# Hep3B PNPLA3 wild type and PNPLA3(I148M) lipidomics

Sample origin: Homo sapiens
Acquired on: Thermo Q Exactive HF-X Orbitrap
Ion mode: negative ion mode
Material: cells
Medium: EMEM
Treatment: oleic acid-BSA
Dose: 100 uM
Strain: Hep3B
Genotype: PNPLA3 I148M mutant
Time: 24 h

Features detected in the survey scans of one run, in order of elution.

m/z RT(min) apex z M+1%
915.635 15.78 1.1e5 - -
1007.898 15.78 1.0e5 - -
1039.643 15.78 9.7e4 1 60
910.694 15.78 9.1e4 - -
214.419 15.78 8.4e4 - -
1075.885 15.78 8.1e4 - -
1077.608 15.78 7.8e4 - -
1806.322 15.78 7.3e4 1 107
207.088 15.78 6.3e4 - -
214.670 15.78 6.0e4 - -
500.438 15.78 5.4e4 - -
229.144 15.78 4.4e4 - -
677.545 15.79 2.6e5 1 42
811.582 15.79 1.9e5 1 52
865.041 15.79 1.5e5 - -
850.404 15.79 1.4e5 - -
649.513 15.79 1.2e5 - -
206.972 15.79 1.1e5 - -
702.587 15.79 9.9e4 - -
851.394 15.79 8.9e4 - -
866.059 15.79 7.7e4 - -
202.928 15.79 5.8e4 - -
302.833 15.79 5.2e4 - -
913.591 15.79 4.9e4 - -
214.675 15.79 4.3e4 - -
874.667 15.81 1.8e5 1 63
1611.278 15.81 1.5e5 1 130
928.672 15.81 1.3e5 - -
928.561 15.81 1.2e5 - -
1029.872 15.81 1.1e5 - -
908.562 15.81 1.0e5 - -
983.840 15.81 9.7e4 1 79
214.407 15.81 9.5e4 - -
1585.263 15.81 8.7e4 1 85
902.545 15.81 5.6e4 - -
681.614 15.81 5.5e4 - -
791.612 15.81 4.9e4 - -
1051.826 15.82 9.0e4 - -
1680.267 15.82 7.8e4 - -
829.592 15.82 7.6e4 - -
842.632 15.82 6.3e4 - -
841.623 15.82 5.7e4 - -
313.238 15.82 5.7e4 - -
482.336 15.84 8.7e4 - -
676.588 15.84 7.7e4 - -
280.983 15.84 7.2e4 - -
582.530 15.84 6.3e4 - -
297.162 15.84 5.5e4 - -
302.828 15.84 5.3e4 - -
1057.628 15.84 4.9e4 - -
934.577 15.85 1.9e5 1 70
738.586 15.85 1.7e5 1 37
670.599 15.85 1.2e5 - -
1120.775 15.85 8.9e4 - -
248.953 15.85 6.0e4 - -
929.565 15.85 5.9e4 - -
629.443 15.85 5.6e4 - -
977.677 15.85 5.5e4 - -
926.614 15.85 5.1e4 - -
814.562 15.85 4.4e4 - -
743.544 15.85 3.6e4 - -
1399.866 15.87 2.7e5 1 80
846.600 15.87 2.4e5 1 70
618.582 15.87 2.2e5 1 43
481.332 15.87 1.7e5 - -
1234.765 15.87 1.6e5 1 108
214.402 15.87 1.2e5 - -
746.571 15.87 1.1e5 - -
1468.853 15.87 4.5e4 - -
595.325 15.87 4.3e4 - -
861.598 15.87 4.1e4 - -
239.129 15.87 3.8e4 - -
654.560 15.88 1.7e5 1 41
691.568 15.88 1.6e5 1 66
681.579 15.88 1.1e5 1 52
1477.875 15.88 8.7e4 1 88
367.264 15.88 8.5e4 - -
269.131 15.88 4.2e4 - -
215.092 15.88 3.9e4 - -
243.160 15.88 3.8e4 - -
896.644 15.90 2.8e5 1 56
1198.804 15.90 2.0e5 1 64
747.574 15.90 8.8e4 - -
1163.751 15.90 5.6e4 - -
530.310 15.90 3.7e4 - -
782.651 15.91 7.3e4 - -
816.574 15.91 5.6e4 - -
678.604 15.91 5.3e4 - -
723.498 15.91 4.9e4 - -
790.555 15.91 4.1e4 - -
700.500 15.91 3.7e4 - -
1222.803 15.93 3.4e5 1 79
825.623 15.93 1.1e5 1 51
757.647 15.93 4.9e4 - -
900.599 15.93 3.8e4 - -
667.604 15.94 7.3e4 - -
1190.771 15.94 6.9e4 - -
1197.611 15.94 4.5e4 - -
1259.582 15.94 3.9e4 - -
1290.791 15.94 3.8e4 - -
916.606 15.96 7.1e4 - -
329.233 15.96 4.8e4 - -
928.626 15.97 1.2e5 1 53
1644.335 15.97 7.0e4 1 97
771.577 15.97 4.9e4 - -
1022.629 15.97 4.3e4 - -
886.604 15.97 3.6e4 - -
1035.623 15.99 1.2e5 - -
831.605 15.99 7.4e4 - -
552.544 15.99 4.5e4 - -
810.528 15.99 4.4e4 - -
1164.753 15.99 4.3e4 - -
777.548 15.99 3.7e4 - -
967.635 16.00 2.7e5 1 61
868.644 16.00 1.9e5 - -
874.633 16.00 6.5e4 - -
1171.597 16.00 4.6e4 - -
1192.793 16.00 3.7e4 1 78
315.254 16.00 3.7e4 - -
839.620 16.00 3.6e4 - -
954.643 16.02 1.3e5 1 59
951.676 16.02 6.7e4 - -
807.607 16.02 5.2e4 - -
780.592 16.02 5.0e4 - -
823.629 16.02 4.6e4 - -
831.228 16.02 4.0e4 3 120
640.589 16.03 1.2e5 1 37
961.619 16.03 1.1e5 1 74
742.574 16.03 6.1e4 - -
1165.580 16.03 5.6e4 - -
1618.318 16.03 5.5e4 1 56
902.658 16.03 4.2e4 - -
311.223 16.03 3.9e4 - -
708.577 16.04 1.1e5 1 47
831.753 16.04 8.6e4 - -
1029.606 16.04 8.4e4 1 52
1036.626 16.04 7.3e4 - -
1075.884 16.04 5.4e4 - -
832.111 16.04 4.0e4 - -
772.642 16.06 2.1e5 1 41
778.617 16.06 2.0e5 1 50
894.660 16.06 1.5e5 - -
710.627 16.06 1.5e5 1 51
869.647 16.06 9.3e4 - -
821.631 16.06 8.4e4 - -
835.671 16.06 6.8e4 - -
889.664 16.06 5.4e4 - -
1097.592 16.06 5.0e4 1 62
945.639 16.06 4.8e4 1 68
741.569 16.06 4.0e4 - -
1103.610 16.07 5.7e4 1 79
203.941 16.07 4.2e4 - -
917.696 16.07 3.7e4 - -
638.593 16.09 2.3e5 - -
407.169 16.10 8.3e4 - -
834.622 16.12 2.0e5 1 49
1337.866 16.12 1.6e5 1 72
895.662 16.12 8.2e4 - -
786.603 16.12 5.4e4 - -
803.564 16.12 5.2e4 - -
632.599 16.13 9.8e4 1 47
695.596 16.13 8.7e4 1 65
639.595 16.13 8.2e4 - -
1004.726 16.13 5.2e4 1 76
1539.350 16.13 4.5e4 1 82
668.576 16.15 1.2e5 1 47
936.671 16.15 1.1e5 - -
1373.844 16.15 7.3e4 1 79
1519.846 16.15 6.3e4 1 70
713.538 16.15 4.4e4 - -
776.603 16.16 1.7e5 - -
890.588 16.16 1.3e5 1 59
792.586 16.16 1.2e5 1 60
1189.766 16.16 8.6e4 - -
685.506 16.16 7.4e4 1 50
662.609 16.16 5.9e4 - -
854.673 16.18 2.7e5 1 50
1264.776 16.18 1.2e5 1 76
708.615 16.18 1.0e5 1 51
1150.781 16.18 8.7e4 1 66
922.661 16.18 7.8e4 1 75
1332.761 16.18 5.3e4 - -
1055.733 16.18 5.2e4 1 80
242.994 16.18 4.0e4 - -
1160.804 16.19 8.3e4 1 95
806.588 16.19 6.7e4 - -
937.675 16.19 6.2e4 - -
660.594 16.19 5.4e4 - -
744.596 16.19 4.8e4 - -
958.577 16.19 4.1e4 - -
1247.838 16.19 3.6e4 - -
1274.796 16.21 2.3e5 1 77
1510.934 16.21 4.6e4 1 99
314.112 16.21 4.2e4 - -
752.603 16.22 7.3e4 - -
218.878 16.22 6.9e4 - -
1342.783 16.22 6.8e4 1 56
212.964 16.22 3.7e4 - -
764.603 16.24 1.8e5 1 47
696.616 16.24 1.1e5 1 38
912.670 16.24 6.7e4 - -
684.616 16.24 5.2e4 - -
636.594 16.24 4.5e4 - -
704.584 16.24 4.1e4 - -
694.598 16.24 3.9e4 - -
692.620 16.25 3.2e5 1 46
1168.794 16.27 5.7e4 1 57
792.615 16.27 4.9e4 - -
838.633 16.27 3.8e4 - -
862.698 16.28 4.0e4 - -
868.689 16.30 9.5e4 1 63
708.577 16.30 3.9e4 - -
704.621 16.31 1.1e5 1 51
799.668 16.31 5.8e4 - -
640.590 16.31 5.6e4 - -
642.560 16.33 4.8e4 - -
927.675 16.34 1.8e5 1 37
995.663 16.34 6.2e4 1 43
1034.736 16.36 3.0e5 1 56
748.616 16.36 4.5e4 - -
1055.621 16.37 3.9e4 - -
734.592 16.39 8.9e4 - -
850.634 16.40 1.3e5 1 57
1051.828 16.40 1.1e5 1 61
666.605 16.40 1.1e5 1 37
983.840 16.42 1.3e5 1 70
1175.815 16.42 6.3e4 1 64
812.619 16.43 2.5e5 - -
1221.821 16.43 1.0e5 1 66
710.651 16.43 8.3e4 - -
1197.785 16.45 6.4e4 1 66
1332.736 16.45 6.1e4 1 94
1044.756 16.45 5.8e4 1 60
1400.724 16.45 5.2e4 - -
1452.740 16.45 5.2e4 - -
248.890 16.45 4.4e4 - -
293.176 16.47 3.5e5 1 15
1316.767 16.47 2.7e5 1 78
1170.765 16.47 2.1e5 1 66
737.576 16.47 1.3e5 1 47
1384.755 16.47 1.1e5 1 73
1264.752 16.47 1.0e5 1 79
368.961 16.47 8.7e4 - -
1310.749 16.47 7.4e4 1 74
221.154 16.47 6.5e4 - -
1238.752 16.47 5.7e4 1 58
886.709 16.47 5.2e4 - -
711.559 16.47 5.1e4 - -
1232.811 16.47 3.6e4 - -
693.568 16.48 1.5e5 1 53
481.332 16.48 1.4e5 1 26
555.499 16.48 1.3e5 1 49
528.470 16.48 8.0e4 - -
485.420 16.48 5.8e4 - -
541.483 16.48 5.1e4 - -
277.145 16.48 4.2e4 - -
248.886 16.48 3.8e4 - -
426.403 16.48 3.7e4 - -
692.620 16.50 3.1e5 1 43
760.609 16.50 1.5e5 1 62
248.945 16.50 6.0e4 - -
1494.941 16.50 4.5e4 1 120
249.032 16.51 4.6e4 - -
204.970 16.51 3.9e4 - -
1385.883 16.51 3.6e4 1 75
520.910 16.52 1.1e5 - -
910.659 16.52 8.8e4 1 55
939.679 16.52 7.5e4 1 61
632.599 16.52 4.9e4 - -
695.595 16.52 4.1e4 - -
874.701 16.54 9.7e4 1 38
668.577 16.54 6.6e4 1 56
834.678 16.55 1.7e5 1 32
898.699 16.55 3.7e4 - -
730.576 16.60 2.0e5 1 41
1206.811 16.60 9.3e4 1 74
776.602 16.60 4.5e4 - -
708.615 16.60 4.2e4 - -
824.619 16.62 2.1e5 1 54
1397.888 16.62 1.4e5 1 71
786.602 16.63 2.5e5 1 58
824.579 16.63 6.0e4 - -
715.614 16.65 5.6e4 1 50
701.509 16.65 4.1e4 - -
624.594 16.66 2.1e5 1 43
241.996 16.66 9.9e4 - -
214.403 16.66 8.3e4 - -
486.997 16.66 5.7e4 - -
265.148 16.66 4.1e4 - -
229.906 16.66 3.6e4 - -
1191.782 16.68 9.7e4 1 61
874.655 16.68 5.2e4 - -
242.994 16.68 5.1e4 - -
766.539 16.68 4.9e4 - -
694.590 16.68 4.2e4 - -
1341.243 16.69 1.1e5 - -
778.657 16.69 9.3e4 1 74
697.961 16.69 8.4e4 - -
1330.210 16.69 8.2e4 - -
687.340 16.69 7.9e4 - -
728.642 16.69 6.0e4 1 56
861.599 16.69 5.4e4 - -
498.153 16.69 5.1e4 - -
766.756 16.69 5.1e4 - -
302.831 16.69 5.0e4 - -
326.188 16.69 4.7e4 - -
295.228 16.69 4.0e4 - -
1018.742 16.71 3.6e5 1 59
204.940 16.71 1.3e5 - -
692.953 16.71 1.1e5 1 51
654.605 16.71 9.3e4 - -
214.399 16.71 8.3e4 - -
859.629 16.71 7.7e4 - -
1086.728 16.71 6.8e4 - -
790.602 16.71 6.6e4 1 72
786.661 16.71 5.7e4 - -
760.991 16.71 5.4e4 - -
1210.806 16.71 5.3e4 - -
212.999 16.71 4.6e4 - -
230.986 16.71 4.0e4 - -
717.611 16.71 3.6e4 - -
300.096 16.72 1.5e5 - -
722.591 16.72 9.9e4 - -
972.737 16.72 5.5e4 - -
981.650 16.74 1.1e5 1 71
1194.809 16.74 6.8e4 - -
1049.638 16.74 5.6e4 - -
874.595 16.74 5.4e4 - -
312.172 16.74 4.8e4 - -
785.653 16.75 1.7e5 - -
836.616 16.75 1.2e5 1 51
1001.842 16.75 7.7e4 1 71
975.633 16.75 5.7e4 - -
674.484 16.75 4.4e4 - -
271.228 16.75 4.0e4 - -
735.582 16.77 1.8e5 - -
873.689 16.77 1.2e5 - -
991.903 16.77 1.1e5 1 69
1059.890 16.77 1.0e5 1 71
940.674 16.77 4.1e4 - -
719.586 16.78 9.2e4 1 44
1125.848 16.78 8.9e4 1 70
778.639 16.78 6.8e4 - -
705.577 16.78 6.6e4 - -
826.679 16.78 4.3e4 - -
732.592 16.78 3.9e4 - -
723.594 16.80 5.5e4 - -
1182.810 16.81 1.6e5 1 62
758.607 16.81 1.2e5 1 37
314.112 16.83 4.9e4 - -
950.692 16.84 1.2e5 1 48
640.580 16.84 1.2e5 1 44
708.608 16.84 5.4e4 - -
786.626 16.86 3.5e5 1 45
764.585 16.86 5.9e4 1 50
678.604 16.86 5.0e4 - -
723.498 16.86 4.0e4 - -
620.598 16.88 3.5e5 1 41
809.639 16.88 8.9e4 - -
214.402 16.88 6.9e4 - -
275.076 16.88 4.4e4 - -
780.582 16.89 2.1e5 1 49
1427.897 16.89 7.7e4 1 82
870.621 16.89 4.1e4 - -
752.642 16.89 3.9e4 - -
842.591 16.89 3.6e4 - -
741.652 16.91 8.3e4 - -
810.644 16.92 5.9e4 - -
852.649 16.92 4.9e4 - -
1262.796 16.94 6.0e4 1 89
1083.764 16.95 3.5e5 1 75
762.600 16.95 1.9e5 1 51
962.608 16.95 1.3e5 1 67
1057.748 16.95 7.3e4 1 88
1030.596 16.95 5.7e4 1 76
795.589 16.95 4.6e4 - -
956.591 16.95 4.4e4 - -
1098.583 16.95 4.4e4 - -
796.630 16.95 4.0e4 - -
736.585 16.97 9.4e4 - -
1151.751 16.97 3.6e4 - -
680.620 16.98 2.9e5 1 40
748.608 16.98 2.5e5 1 57
706.636 16.98 9.3e4 1 46
774.623 16.98 7.1e4 1 66
249.035 16.98 3.8e4 - -
874.634 17.05 2.0e5 1 46
920.675 17.05 5.4e4 - -
810.683 17.06 1.1e5 1 66
848.658 17.06 6.4e4 1 46
873.676 17.06 5.3e4 - -
826.685 17.06 5.0e4 - -
992.664 17.06 4.6e4 - -
875.681 17.06 3.7e4 - -
485.000 17.08 1.3e5 - -
771.640 17.08 8.8e4 1 55
839.619 17.08 5.8e4 - -
1365.901 17.08 3.8e4 - -
766.618 17.09 1.5e5 1 51
1479.891 17.09 1.2e5 1 84
